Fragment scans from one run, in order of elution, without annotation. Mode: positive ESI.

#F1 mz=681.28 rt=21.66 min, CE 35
259.27 = 87; 301.21 = 277; 319.19 = 372; 337.12 = 439; 345.12 = 45; 524.21 = 137; 631.21 = 245; 645.26 = 999; 649.17 = 203; 662.55 = 94; 663.25 = 765; 664.37 = 35

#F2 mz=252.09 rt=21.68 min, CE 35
88.03 = 35; 115.97 = 51; 133.99 = 999; 135.04 = 45; 206.01 = 36; 234.12 = 978; 235.16 = 133

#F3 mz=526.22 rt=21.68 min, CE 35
494.21 = 999

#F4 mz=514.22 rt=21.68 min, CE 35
482.16 = 999; 496.32 = 123

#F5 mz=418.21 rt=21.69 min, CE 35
221.17 = 239; 255.16 = 57; 256.14 = 102; 334.75 = 42; 373.24 = 40; 374.31 = 41; 380.22 = 93; 381.63 = 91; 382.65 = 999; 396.26 = 296; 399.39 = 55; 400.61 = 361; 402.15 = 34

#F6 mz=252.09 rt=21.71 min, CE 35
87.98 = 39; 115.99 = 57; 134.04 = 999; 135.09 = 38; 234.05 = 885; 235.04 = 139

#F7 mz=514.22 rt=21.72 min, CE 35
482.18 = 999; 496.28 = 137

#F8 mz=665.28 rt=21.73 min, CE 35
369.31 = 44; 478.23 = 109; 508.25 = 163; 510.25 = 999; 526.20 = 37; 615.27 = 47; 629.29 = 128; 633.22 = 515; 647.12 = 237

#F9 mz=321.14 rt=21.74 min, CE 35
182.09 = 999; 302.10 = 80; 302.95 = 315

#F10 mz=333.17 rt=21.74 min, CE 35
259.29 = 37; 284.24 = 494; 291.25 = 999; 301.28 = 86; 302.26 = 121; 316.31 = 104

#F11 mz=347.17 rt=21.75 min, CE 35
181.93 = 30; 185.19 = 999; 301.21 = 49; 303.13 = 104; 304.53 = 33; 317.28 = 42; 323.23 = 65; 329.15 = 175; 338.11 = 75

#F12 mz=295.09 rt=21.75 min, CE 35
93.97 = 47; 104.04 = 34; 146.13 = 49; 174.07 = 310; 202.05 = 151; 233.20 = 116; 277.07 = 999

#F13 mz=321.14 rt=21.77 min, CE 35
182.07 = 999; 302.59 = 222; 303.20 = 142

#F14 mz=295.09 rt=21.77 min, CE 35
94.11 = 63; 104.08 = 40; 146.15 = 49; 174.04 = 325; 192.23 = 31; 202.05 = 147; 233.17 = 117; 277.01 = 999

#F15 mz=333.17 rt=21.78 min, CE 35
259.29 = 36; 284.21 = 463; 291.21 = 999; 301.42 = 94; 302.20 = 100; 316.25 = 116

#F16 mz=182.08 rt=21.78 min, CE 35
164.19 = 999

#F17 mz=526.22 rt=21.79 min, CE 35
494.17 = 999

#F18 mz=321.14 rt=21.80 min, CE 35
182.06 = 999; 302.55 = 211; 303.20 = 140

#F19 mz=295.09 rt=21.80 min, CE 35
94.01 = 61; 103.99 = 36; 146.03 = 51; 174.14 = 334; 192.19 = 31; 202.09 = 125; 233.24 = 115; 277.09 = 999

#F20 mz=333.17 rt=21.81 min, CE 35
259.20 = 35; 284.21 = 490; 291.29 = 999; 301.33 = 97; 302.15 = 123; 315.36 = 36; 316.21 = 108

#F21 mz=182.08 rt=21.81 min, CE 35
164.08 = 999

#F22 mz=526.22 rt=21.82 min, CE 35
494.17 = 999

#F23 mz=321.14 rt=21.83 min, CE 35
182.06 = 999; 302.63 = 247; 303.25 = 135

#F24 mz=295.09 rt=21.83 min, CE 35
94.01 = 58; 104.01 = 31; 146.04 = 37; 174.09 = 282; 202.00 = 144; 233.09 = 131; 277.06 = 999

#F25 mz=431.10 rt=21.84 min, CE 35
255.18 = 999

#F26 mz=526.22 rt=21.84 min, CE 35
494.26 = 999

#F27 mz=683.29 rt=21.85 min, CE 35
494.30 = 133; 525.46 = 233; 526.28 = 825; 601.51 = 96; 607.25 = 158; 632.19 = 132; 633.39 = 255; 639.38 = 344; 646.20 = 359; 647.25 = 308; 650.31 = 247; 651.26 = 857; 664.21 = 695; 665.27 = 999

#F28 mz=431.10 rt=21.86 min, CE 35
255.12 = 999; 256.13 = 131

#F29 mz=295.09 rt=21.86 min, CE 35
94.02 = 56; 104.08 = 37; 146.10 = 50; 174.07 = 316; 202.17 = 142; 233.19 = 126; 277.06 = 999

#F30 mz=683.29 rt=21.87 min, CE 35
494.09 = 141; 512.12 = 67; 525.56 = 300; 526.26 = 999; 607.34 = 72; 632.13 = 138; 633.23 = 294; 639.34 = 204; 646.20 = 308; 647.16 = 293; 650.20 = 214; 651.24 = 623; 664.26 = 521; 665.21 = 618

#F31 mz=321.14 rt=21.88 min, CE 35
182.05 = 999; 302.92 = 585; 304.24 = 43

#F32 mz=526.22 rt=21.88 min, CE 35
494.22 = 999

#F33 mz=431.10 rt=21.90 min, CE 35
255.10 = 999; 256.12 = 130

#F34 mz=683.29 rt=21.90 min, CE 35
494.24 = 100; 525.25 = 158; 526.19 = 999; 607.30 = 50; 615.24 = 46; 632.18 = 125; 633.30 = 294; 639.30 = 121; 646.13 = 213; 647.17 = 196; 650.21 = 159; 651.25 = 462; 664.16 = 456; 665.18 = 390

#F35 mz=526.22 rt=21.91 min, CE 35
494.22 = 999

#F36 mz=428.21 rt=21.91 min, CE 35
269.09 = 71; 287.12 = 46; 337.11 = 411; 354.93 = 316; 393.21 = 999; 409.33 = 57; 410.22 = 117; 411.06 = 67

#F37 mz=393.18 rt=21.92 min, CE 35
129.07 = 44; 147.14 = 80; 149.13 = 80; 171.14 = 110; 189.04 = 104; 214.99 = 233; 227.16 = 57; 269.08 = 275; 287.04 = 538; 301.15 = 50; 319.10 = 999; 337.00 = 61; 374.36 = 42; 375.19 = 130

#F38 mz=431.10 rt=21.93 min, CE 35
255.12 = 999; 256.09 = 148; 385.20 = 31

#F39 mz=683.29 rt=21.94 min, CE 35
327.28 = 86; 345.31 = 136; 471.14 = 136; 494.14 = 142; 525.48 = 145; 526.32 = 999; 633.26 = 210; 639.38 = 174; 646.26 = 88; 647.31 = 174; 650.69 = 227; 651.38 = 426; 664.45 = 111; 665.21 = 324

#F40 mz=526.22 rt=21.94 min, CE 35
494.20 = 999

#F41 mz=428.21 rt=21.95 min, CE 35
269.09 = 119; 287.30 = 46; 305.28 = 32; 337.05 = 366; 354.30 = 107; 355.06 = 216; 382.23 = 31; 384.35 = 50; 393.15 = 999; 409.38 = 37; 410.30 = 199; 411.05 = 68; 419.04 = 69

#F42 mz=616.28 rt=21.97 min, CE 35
258.94 = 110; 272.93 = 87; 290.97 = 54; 295.09 = 221; 302.87 = 67; 308.90 = 171; 320.87 = 587; 338.85 = 999; 416.92 = 53; 434.99 = 66; 453.01 = 215; 470.21 = 85; 470.86 = 509; 597.38 = 53

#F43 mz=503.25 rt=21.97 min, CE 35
191.19 = 60; 209.18 = 700; 323.19 = 34; 371.09 = 999; 485.20 = 65

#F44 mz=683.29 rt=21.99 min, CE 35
327.31 = 394; 345.12 = 419; 471.13 = 602; 525.26 = 191; 526.35 = 999; 632.69 = 161; 633.35 = 136; 639.18 = 201; 646.27 = 105; 647.28 = 203; 650.17 = 158; 651.36 = 755; 664.22 = 353; 665.24 = 679

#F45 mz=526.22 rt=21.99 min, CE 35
335.26 = 38; 393.31 = 80; 494.20 = 999

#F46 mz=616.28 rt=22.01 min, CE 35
259.03 = 116; 291.01 = 75; 295.04 = 304; 303.14 = 71; 308.91 = 243; 320.99 = 555; 338.38 = 153; 338.99 = 999; 340.09 = 78; 435.03 = 76; 452.71 = 151; 453.32 = 82; 470.18 = 82; 470.83 = 587

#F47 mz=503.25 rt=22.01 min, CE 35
191.09 = 247; 209.08 = 925; 311.25 = 43; 323.15 = 137; 341.18 = 82; 352.90 = 32; 370.93 = 999; 459.35 = 33; 484.66 = 30; 485.29 = 96

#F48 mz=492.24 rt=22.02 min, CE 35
173.21 = 160; 191.23 = 416; 209.23 = 922; 227.05 = 319; 231.09 = 77; 353.16 = 106; 421.30 = 159; 429.22 = 325; 430.38 = 351; 439.08 = 603; 456.52 = 283; 457.22 = 999; 474.36 = 569; 475.16 = 219

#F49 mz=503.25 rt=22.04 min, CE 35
191.13 = 311; 209.04 = 999; 311.22 = 53; 323.15 = 103; 340.94 = 120; 352.94 = 33; 370.34 = 143; 371.02 = 896; 484.91 = 78

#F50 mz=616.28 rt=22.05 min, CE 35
258.99 = 122; 273.04 = 80; 290.84 = 63; 295.15 = 215; 302.93 = 84; 308.89 = 216; 320.78 = 684; 338.33 = 161; 338.93 = 999; 434.90 = 88; 452.93 = 197; 470.81 = 555; 597.46 = 81; 598.31 = 193

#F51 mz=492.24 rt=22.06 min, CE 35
191.25 = 180; 209.18 = 345; 227.16 = 112; 347.23 = 117; 348.28 = 96; 353.29 = 71; 429.27 = 913; 430.27 = 999; 431.36 = 114; 439.01 = 236; 457.15 = 508; 473.25 = 65; 474.32 = 293; 475.21 = 90

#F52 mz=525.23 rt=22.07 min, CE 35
275.27 = 195; 317.22 = 56; 333.13 = 579; 335.15 = 799; 393.28 = 999; 394.33 = 56; 507.38 = 38

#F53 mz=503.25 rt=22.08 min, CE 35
191.22 = 313; 209.09 = 999; 311.22 = 31; 323.13 = 99; 341.11 = 83; 370.91 = 928; 485.22 = 57

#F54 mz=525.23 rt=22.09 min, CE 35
245.17 = 41; 275.30 = 218; 317.17 = 74; 333.12 = 539; 335.15 = 866; 336.18 = 42; 393.31 = 999; 394.39 = 62; 492.44 = 31; 507.25 = 49

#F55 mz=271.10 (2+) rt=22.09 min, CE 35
133.18 = 37; 137.16 = 31; 176.14 = 65; 191.14 = 746; 193.21 = 168; 205.18 = 57; 231.08 = 78; 241.11 = 55; 253.17 = 62; 289.05 = 56; 291.01 = 999; 301.06 = 33

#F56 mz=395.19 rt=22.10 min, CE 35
127.06 = 69; 129.09 = 102; 147.07 = 225; 212.99 = 36; 231.10 = 162; 249.01 = 221; 333.26 = 51; 341.11 = 74; 358.89 = 172; 363.36 = 31; 376.53 = 329; 377.13 = 999; 378.44 = 52; 385.72 = 71

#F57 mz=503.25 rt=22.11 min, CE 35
191.11 = 334; 209.11 = 999; 311.27 = 30; 323.24 = 94; 340.98 = 100; 353.03 = 35; 370.92 = 976; 484.98 = 84

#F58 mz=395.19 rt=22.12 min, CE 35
127.01 = 39; 129.03 = 51; 146.97 = 96; 231.08 = 137; 249.02 = 153; 333.14 = 47; 341.21 = 40; 359.07 = 97; 376.95 = 999

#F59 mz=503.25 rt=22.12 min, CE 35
191.24 = 390; 192.26 = 247; 209.03 = 770; 210.19 = 665; 324.19 = 312; 342.09 = 417; 371.07 = 542; 372.00 = 891; 460.37 = 233; 472.21 = 290; 485.46 = 357; 486.24 = 999; 487.16 = 265; 494.63 = 273

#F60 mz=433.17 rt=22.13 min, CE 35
255.28 = 36; 256.19 = 49; 257.28 = 37; 347.35 = 63; 377.22 = 94; 389.28 = 999; 415.25 = 34

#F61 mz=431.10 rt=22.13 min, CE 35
255.13 = 999

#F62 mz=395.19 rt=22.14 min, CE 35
127.14 = 41; 129.15 = 63; 147.03 = 142; 231.00 = 231; 248.97 = 276; 333.23 = 39; 341.08 = 78; 359.05 = 111; 376.39 = 132; 377.02 = 999

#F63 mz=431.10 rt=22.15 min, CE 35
255.13 = 999

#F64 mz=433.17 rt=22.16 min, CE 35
255.16 = 44; 256.14 = 41; 257.26 = 55; 347.29 = 53; 377.18 = 83; 389.26 = 999; 415.19 = 51

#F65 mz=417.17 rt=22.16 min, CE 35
227.17 = 49; 331.33 = 77; 373.32 = 999

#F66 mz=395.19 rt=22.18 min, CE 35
127.00 = 37; 129.12 = 51; 146.99 = 76; 231.05 = 220; 248.98 = 251; 333.16 = 51; 341.13 = 75; 358.50 = 31; 359.12 = 129; 376.46 = 165; 377.06 = 999

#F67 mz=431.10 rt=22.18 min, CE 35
255.18 = 999

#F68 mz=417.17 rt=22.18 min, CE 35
227.08 = 46; 331.22 = 74; 355.33 = 33; 373.31 = 999

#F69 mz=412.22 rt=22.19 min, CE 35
317.38 = 31; 338.79 = 57; 376.86 = 125; 388.86 = 48; 393.62 = 66; 394.33 = 177; 395.07 = 999

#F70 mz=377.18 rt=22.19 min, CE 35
127.11 = 340; 129.09 = 51; 187.16 = 61; 213.07 = 44; 231.02 = 999; 237.02 = 82; 248.99 = 228; 297.22 = 127; 315.04 = 54; 323.26 = 110; 333.23 = 58; 341.00 = 387; 345.17 = 534; 359.04 = 479

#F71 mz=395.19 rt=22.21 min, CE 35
129.06 = 34; 146.93 = 67; 231.01 = 200; 249.01 = 210; 333.17 = 37; 340.95 = 88; 359.12 = 106; 376.94 = 999

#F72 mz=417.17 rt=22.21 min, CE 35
227.21 = 57; 331.37 = 75; 373.30 = 999

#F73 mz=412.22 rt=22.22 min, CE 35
249.15 = 35; 339.00 = 41; 377.08 = 83; 389.22 = 31; 393.67 = 73; 394.36 = 218; 395.04 = 999; 403.11 = 40

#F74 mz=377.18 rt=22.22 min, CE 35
126.97 = 291; 129.06 = 46; 187.10 = 61; 231.02 = 999; 237.00 = 93; 249.02 = 183; 297.24 = 108; 323.29 = 98; 333.22 = 58; 340.38 = 72; 341.08 = 319; 345.20 = 466; 358.39 = 102; 359.05 = 367

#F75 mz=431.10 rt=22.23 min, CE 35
255.14 = 999; 369.28 = 30

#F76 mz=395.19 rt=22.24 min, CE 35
129.12 = 34; 146.95 = 53; 231.04 = 200; 248.97 = 190; 333.17 = 43; 341.03 = 79; 351.09 = 38; 359.09 = 108; 376.95 = 999

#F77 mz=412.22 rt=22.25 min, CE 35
326.27 = 38; 338.97 = 36; 376.42 = 42; 377.21 = 61; 393.48 = 53; 394.31 = 172; 394.96 = 999; 403.33 = 49

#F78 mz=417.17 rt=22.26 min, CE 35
227.12 = 57; 331.31 = 70; 355.33 = 36; 373.29 = 999

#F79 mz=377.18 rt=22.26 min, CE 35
126.99 = 323; 129.13 = 55; 231.01 = 999; 237.06 = 80; 248.98 = 169; 297.29 = 111; 315.10 = 74; 323.19 = 123; 333.29 = 60; 341.00 = 406; 345.17 = 457; 358.35 = 110; 359.08 = 410; 368.19 = 58

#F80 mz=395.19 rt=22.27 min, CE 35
126.99 = 38; 129.14 = 44; 147.00 = 67; 231.05 = 254; 248.93 = 244; 333.35 = 45; 341.10 = 90; 351.19 = 83; 359.06 = 150; 376.41 = 247; 377.06 = 999

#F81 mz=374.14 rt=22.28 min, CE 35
126.98 = 346; 194.95 = 121; 199.07 = 132; 217.09 = 232; 231.03 = 186; 235.01 = 90; 248.17 = 93; 249.02 = 186; 266.06 = 87; 303.04 = 142; 320.41 = 120; 321.15 = 474; 338.35 = 168; 339.00 = 999

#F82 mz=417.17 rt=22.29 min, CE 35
227.14 = 56; 331.24 = 78; 355.24 = 36; 373.30 = 999

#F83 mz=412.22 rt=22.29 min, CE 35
324.29 = 49; 338.91 = 72; 359.02 = 40; 364.34 = 48; 367.46 = 42; 368.28 = 43; 376.29 = 39; 377.01 = 89; 390.38 = 37; 393.44 = 89; 394.38 = 360; 395.12 = 999; 396.51 = 41; 403.14 = 41

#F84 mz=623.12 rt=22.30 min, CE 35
271.11 = 999; 272.16 = 141; 447.13 = 217; 448.14 = 45

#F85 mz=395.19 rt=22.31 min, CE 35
127.08 = 40; 129.08 = 33; 147.05 = 48; 231.07 = 161; 249.12 = 116; 309.18 = 53; 333.19 = 34; 340.99 = 73; 351.23 = 251; 359.14 = 90; 376.94 = 999

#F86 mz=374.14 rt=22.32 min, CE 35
127.00 = 365; 195.08 = 95; 199.17 = 119; 216.98 = 237; 231.16 = 215; 234.97 = 110; 249.10 = 187; 266.15 = 99; 303.16 = 171; 320.43 = 99; 321.03 = 506; 338.37 = 193; 339.03 = 999; 356.18 = 134

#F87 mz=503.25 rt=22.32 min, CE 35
151.06 = 30; 173.15 = 30; 191.22 = 300; 209.24 = 957; 371.01 = 999; 485.34 = 115

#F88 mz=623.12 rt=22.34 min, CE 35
271.15 = 999; 272.14 = 143; 447.17 = 234; 448.24 = 38

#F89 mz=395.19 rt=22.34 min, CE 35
127.11 = 55; 129.16 = 46; 146.88 = 68; 230.99 = 179; 249.13 = 165; 309.19 = 57; 333.28 = 57; 341.01 = 87; 351.26 = 407; 359.13 = 124; 376.40 = 272; 377.07 = 999; 378.06 = 42; 385.71 = 49

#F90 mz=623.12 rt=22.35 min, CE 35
271.16 = 999; 272.16 = 829; 447.14 = 154; 448.20 = 288

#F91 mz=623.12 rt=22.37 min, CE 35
271.19 = 999; 272.25 = 121; 447.13 = 215; 448.29 = 43

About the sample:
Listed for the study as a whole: Medicago truncatula, blank sample
MS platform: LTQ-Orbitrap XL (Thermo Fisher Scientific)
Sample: cultivar: Jemalong A17; tissue: shoot; treatment: 34S-labeled
Study: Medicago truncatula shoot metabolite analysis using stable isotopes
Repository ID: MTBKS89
